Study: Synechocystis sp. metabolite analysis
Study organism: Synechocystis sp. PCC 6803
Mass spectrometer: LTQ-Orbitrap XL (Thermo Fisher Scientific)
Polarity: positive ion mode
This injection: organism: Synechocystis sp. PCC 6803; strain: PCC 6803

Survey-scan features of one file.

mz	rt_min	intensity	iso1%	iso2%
585.0415	15.52	8.8e4	-	-
841.0173	15.52	8.2e4	-	-
792.7909	15.52	7.5e4	-	-
992.9664	15.52	6.7e4	-	-
575.0336	15.52	6.4e4	-	-
789.0040	15.52	6.3e4	-	-
1086.7230	15.52	6.1e4	-	-
1110.7886	15.52	6.0e4	-	-
744.8523	15.52	5.9e4	-	-
856.9915	15.52	5.9e4	-	-
1154.7101	15.52	5.4e4	-	-
934.7741	15.52	5.4e4	-	-
568.9930	15.52	4.0e4	-	-
1246.7635	15.52	3.7e4	-	-
942.8663	15.52	3.6e4	-	-
394.0806	15.52	3.5e4	-	-
637.0551	15.58	2.2e5	-	-
416.0854	15.58	6.1e4	-	-
226.9553	15.58	5.5e4	-	-
882.7598	15.58	3.8e4	-	-
483.0696	15.64	2.3e5	16	63
1058.7745	15.64	1.1e5	-	-
866.8919	15.64	1.1e5	-	-
1126.7618	15.64	8.5e4	-	-
594.8364	15.64	8.1e4	-	-
900.8856	15.64	8.0e4	-	-
1042.8009	15.64	7.4e4	-	-
776.8169	15.64	7.4e4	-	-
159.9673	15.64	6.7e4	-	-
1191.6654	15.64	5.6e4	-	-
746.7852	15.64	5.2e4	-	-
1194.7491	15.64	4.7e4	-	-
787.8280	15.64	4.4e4	-	-
1178.7756	15.64	4.2e4	-	-
1262.7369	15.64	4.1e4	-	-
584.8597	15.64	3.8e4	-	-
866.7861	15.64	3.5e4	-	-
1330.7240	15.64	3.4e4	-	-
572.8544	15.70	1.7e5	-	-
906.8258	15.70	1.6e5	21	-
